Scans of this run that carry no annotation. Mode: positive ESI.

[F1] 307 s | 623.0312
540.004 100
623.032 77
477.984 37
558.015 34
393.963 24
475.989 24
455.983 21
413.970 15
415.965 14
331.943 13
351.950 11
541.006 9
289.930 8
457.979 7

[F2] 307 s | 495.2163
495.216 100
105.003 76
211.060 20
439.151 14
440.153 7
106.007 6
195.063 5
212.064 5
478.216 5
345.184 4
479.217 4
373.178 4
196.070 4
374.181 3

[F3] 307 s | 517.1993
517.200 100
515.366 11
120.052 8
127.060 7
327.172 7
130.975 6
252.070 5
115.059 4

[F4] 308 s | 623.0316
540.004 100
623.031 75
477.985 41
558.014 34
393.963 24
475.989 24
455.982 21
413.971 15
415.966 15
331.943 13
351.950 10
289.930 8
541.006 8
457.978 6

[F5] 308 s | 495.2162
495.215 100
105.003 88
439.151 19
211.059 17
493.312 9
478.206 8
345.184 8
327.277 8
212.064 6
106.006 5
77.004 5
374.184 5
70.030 5
346.187 5

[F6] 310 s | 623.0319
540.003 100
623.032 73
477.984 37
558.015 33
393.963 26
475.989 23
455.983 21
413.970 16
415.965 14
331.943 14
541.006 9
351.949 9
289.931 8
457.978 7

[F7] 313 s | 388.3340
283.250 100
132.075 72
284.252 27
388.335 12
114.062 10
70.030 7
150.086 6
133.079 6
88.043 4

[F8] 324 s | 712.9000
231.062 100
417.139 47
201.103 37
302.104 31
86.063 23
286.126 20
284.148 17
187.123 16
258.093 15
274.106 14
229.101 13
399.125 12
530.220 12
342.195 11

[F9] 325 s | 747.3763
747.378 100
691.303 4
518.272 4
730.390 4
195.065 3
196.068 3
211.058 3
537.293 2
519.280 2
731.383 2

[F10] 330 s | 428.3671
309.266 100
310.271 23
84.046 12
129.073 10
428.366 10
109.072 9
327.279 8
301.106 8
311.282 8
299.245 6
81.036 6
83.050 4
69.034 4
99.014 4

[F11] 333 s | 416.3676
297.266 100
283.249 70
298.270 22
284.252 19
416.367 10
299.271 4
109.072 2
84.047 2

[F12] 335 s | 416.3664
297.266 100
283.249 62
298.268 23
284.254 16
416.365 8
299.274 3
85.068 2

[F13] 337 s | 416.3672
283.250 100
297.266 71
284.253 27
298.269 21
416.366 10
251.032 4
97.072 3
285.260 3
119.057 3

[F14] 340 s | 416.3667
311.282 100
132.075 78
312.286 26
416.367 17
114.062 10
251.031 10
150.088 9
283.249 9
133.080 7
88.042 6
307.097 5
284.255 3
297.267 2
313.284 2

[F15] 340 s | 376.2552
145.075 100
119.057 53
159.093 48
117.041 33
86.027 17
131.059 14
146.079 14
185.112 9
376.253 8
157.076 7
160.096 6
120.059 5
98.029 4
130.050 3

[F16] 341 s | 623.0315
540.004 100
623.032 79
477.985 38
558.015 34
393.963 24
475.989 22
455.983 20
413.969 14
415.967 14
331.942 13
351.951 9
541.006 8
289.930 7
457.978 6

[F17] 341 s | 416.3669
311.282 100
132.075 81
312.287 27
416.367 19
150.087 13
114.062 10
133.077 8
251.033 5
88.043 4
313.287 3
283.247 3
70.029 3

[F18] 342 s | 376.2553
145.076 100
119.057 59
159.093 41
117.041 23
131.059 13
146.078 12
86.027 11
120.060 9
160.096 6
129.043 5
376.253 5
185.110 5
118.043 3
91.021 3

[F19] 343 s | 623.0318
540.004 100
623.032 78
477.986 35
558.015 33
475.989 25
393.963 24
455.984 21
413.970 16
415.966 14
331.944 12
541.006 11
351.950 9
289.931 9
457.979 6

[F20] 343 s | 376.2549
145.076 100
119.057 77
159.093 52
117.041 19
86.027 15
131.059 13
146.079 11
185.111 8
160.095 6
376.254 6
91.021 4
120.059 4
171.097 3
230.136 3

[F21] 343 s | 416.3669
311.283 100
132.075 91
312.286 25
416.365 24
114.062 8
150.088 8
133.077 7
88.043 6
251.031 5
297.268 4
313.290 4
119.059 3
283.253 3
84.047 3

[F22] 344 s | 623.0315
540.004 100
623.032 82
477.985 37
558.015 31
475.988 23
455.983 21
393.964 20
413.970 14
331.943 14
415.967 14
541.006 8
351.951 8
289.930 7
457.979 6

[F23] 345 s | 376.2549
145.076 100
119.057 77
159.093 50
117.041 19
131.059 16
86.027 15
146.080 13
376.253 11
120.060 9
185.111 7
160.096 6
118.044 5
126.063 4
204.155 4

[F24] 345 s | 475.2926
251.031 100
307.097 79
363.163 67
308.101 16
364.168 15
252.034 14
419.224 5
195.066 4
309.103 4
147.095 4
365.168 4
91.021 3
245.053 2
153.014 2

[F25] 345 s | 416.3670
311.282 100
132.075 72
312.286 23
416.365 17
114.062 11
150.088 9
133.080 8
88.043 6
251.033 3
297.268 2
313.287 2

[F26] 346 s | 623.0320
540.004 100
623.031 76
477.984 38
558.015 34
393.962 24
475.989 22
455.983 21
413.970 15
415.966 14
331.942 12
351.951 10
541.009 9
289.930 7
457.976 7

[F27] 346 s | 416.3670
311.283 100
132.075 79
312.285 28
416.364 16
114.063 9
133.078 8
150.087 6
88.043 4
251.027 3
283.252 3
313.287 3
84.046 3
297.269 2

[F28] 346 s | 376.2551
145.076 100
119.057 70
159.092 46
117.042 15
133.074 14
86.028 12
146.080 9
376.253 9
160.095 8
131.058 8
120.059 7
245.047 7
115.025 6
301.112 6

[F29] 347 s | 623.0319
540.004 100
623.032 82
477.985 38
558.015 31
475.990 22
393.963 22
455.981 18
415.967 14
413.969 14
331.943 10
541.004 9
351.950 8
457.978 6
289.931 6

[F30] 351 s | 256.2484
256.248 100
102.060 12
88.043 9
144.114 4
130.094 3
158.130 2
172.148 2
85.068 2
107.055 2

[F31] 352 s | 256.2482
256.248 100
102.060 17
88.042 14
158.129 7
144.111 5
95.052 5
130.096 4
116.077 4
74.025 3
97.033 2
85.030 2
128.080 2
172.150 2
81.035 2

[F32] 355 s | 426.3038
311.283 100
299.245 20
327.278 15
301.105 15
315.108 8
84.047 7
312.290 5
284.078 5
266.064 4
283.093 4
328.286 4
129.074 4
300.250 3
101.075 3

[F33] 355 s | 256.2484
256.248 100
88.042 19
102.061 15
116.079 5
158.133 3
100.044 3
148.989 2
172.142 2
97.069 2

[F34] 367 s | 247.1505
124.059 100
120.052 30
148.061 20
154.047 12
98.029 10
107.030 6
125.062 6
103.022 5
172.087 5
83.025 4
165.092 4

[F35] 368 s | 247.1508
124.059 100
154.049 26
148.061 26
165.090 14
120.052 13
107.031 12
125.061 9
83.027 7
174.103 5
93.040 4
70.029 4
153.039 4
121.054 4

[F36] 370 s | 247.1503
124.059 100
120.051 24
154.049 16
148.061 13
125.063 10
172.090 8
165.091 8
107.030 7
98.028 7
153.041 4
189.096 4

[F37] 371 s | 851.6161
551.501 100
552.506 31
851.614 21
301.101 20
169.110 10
553.514 8
437.194 6
338.125 5
550.281 4
554.512 4
137.104 4
409.206 4
111.089 3
441.299 3

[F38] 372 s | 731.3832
731.384 100
714.383 9
520.299 7
715.388 6
194.982 6
676.330 3
675.316 3
211.061 3
522.299 2
521.308 2
464.230 2
716.372 1
317.129 1
518.284 1

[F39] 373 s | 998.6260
577.519 100
578.521 41
162.053 18
579.525 11
998.623 6
422.100 6
283.005 4
251.223 4
325.265 4
327.276 4
575.508 2
144.040 2

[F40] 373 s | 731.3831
731.383 100
714.379 10
194.983 7
675.319 6
520.301 5
715.369 5
521.307 4
519.257 3
716.389 3
522.306 2

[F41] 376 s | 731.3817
731.382 100
194.983 18
714.381 11
520.297 8
519.259 7
658.313 7
676.317 4

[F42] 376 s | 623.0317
540.003 100
623.032 70
477.985 40
558.014 33
475.990 23
393.963 23
455.982 20
331.942 14
415.965 13
413.970 13
541.007 9
351.951 8
289.930 7
457.978 7

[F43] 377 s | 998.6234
577.518 100
578.523 39
162.053 26
579.524 8
325.263 5
422.104 5
998.620 5
327.279 4
444.082 3

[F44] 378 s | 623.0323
540.004 100
623.032 78
477.986 36
558.016 33
475.989 25
393.963 24
455.982 18
415.966 16
413.969 16
331.942 13
351.951 10
541.006 10
289.930 8
457.978 7

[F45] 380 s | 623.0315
540.004 100
623.032 69
477.985 38
558.015 31
393.963 25
475.989 23
455.982 22
415.966 15
331.944 15
413.970 15
351.951 9
289.929 8
541.005 7
457.976 7

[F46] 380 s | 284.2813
284.281 100
102.059 12
88.043 6
116.078 4
114.063 2
97.071 2
109.071 2
130.095 2
83.052 2
95.052 2
93.035 2
100.045 2

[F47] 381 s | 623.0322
540.004 100
623.032 80
477.985 38
558.014 35
475.989 25
393.963 24
455.983 19
413.971 15
415.966 12
331.944 12
351.950 11
541.007 9
289.930 9
457.979 7

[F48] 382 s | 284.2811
284.280 100
102.060 15
88.044 6
107.055 6
95.056 5
93.037 5
134.069 4
172.143 4
97.071 4
130.096 3

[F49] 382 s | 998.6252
577.518 100
578.522 41
162.053 22
579.525 9
422.099 6
325.264 5
998.622 4
327.278 3
251.220 2
283.004 2

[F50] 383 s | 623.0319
540.004 100
623.032 79
477.985 39
558.015 33
393.963 24
455.982 22
475.989 22
415.966 15
331.943 15
413.970 15
351.951 9
541.005 8
289.930 7
457.978 6

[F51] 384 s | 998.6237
577.518 100
578.520 38
162.053 26
579.523 10
998.623 6
422.098 6
325.263 4
283.003 3
575.502 3

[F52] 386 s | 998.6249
577.517 100
578.519 47
162.052 21
579.521 11
422.096 8
998.627 6
327.278 4
325.271 4
251.221 3
144.039 2
97.073 2
95.054 2

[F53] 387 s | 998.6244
577.518 100
578.519 43
162.053 27
579.527 9
998.626 7
422.097 4
325.267 4
327.278 3
163.056 3
251.223 2

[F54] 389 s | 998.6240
577.519 100
578.519 36
162.051 32
579.527 10
422.101 8
998.624 7
327.276 4
325.267 4
283.006 3
251.220 3

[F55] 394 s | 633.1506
633.151 100
357.058 23
223.046 16
355.061 15
299.050 15
225.024 14
356.064 13
286.995 11
358.056 11
284.998 10
224.045 8
361.018 7
360.017 6
373.090 6

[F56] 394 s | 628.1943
355.060 100
299.050 51
223.044 47
284.996 47
225.026 39
356.061 34
359.018 23
357.059 18
300.050 17
266.986 16
281.037 13
301.049 13
371.092 12
625.037 10

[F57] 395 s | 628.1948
355.060 100
299.049 56
223.045 55
284.996 54
225.025 46
356.062 46
359.019 36
357.059 31
371.092 17
625.038 17
281.038 16
286.994 16
224.047 16
300.050 14

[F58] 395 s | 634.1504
634.153 100
358.061 25
357.061 20
356.059 16
300.050 16
223.044 16
227.026 14
301.048 13
224.050 13
287.995 11
302.050 11
228.019 10
286.000 8
299.052 8

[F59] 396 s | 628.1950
355.060 100
299.049 69
223.045 51
284.998 48
225.025 42
356.062 39
359.020 31
300.050 17
281.038 17
357.059 17
371.091 16
301.047 14
285.995 13
625.031 13

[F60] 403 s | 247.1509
124.059 100
148.063 30
120.052 19
154.051 11
165.090 10
107.030 9
83.026 6
125.064 4
189.094 4
149.063 3

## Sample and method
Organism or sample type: Staphylococcus sp.
MS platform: impact HD
This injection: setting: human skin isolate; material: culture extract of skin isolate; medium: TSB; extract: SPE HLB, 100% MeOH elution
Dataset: Human Skin Microbiome Isolates
Keywords: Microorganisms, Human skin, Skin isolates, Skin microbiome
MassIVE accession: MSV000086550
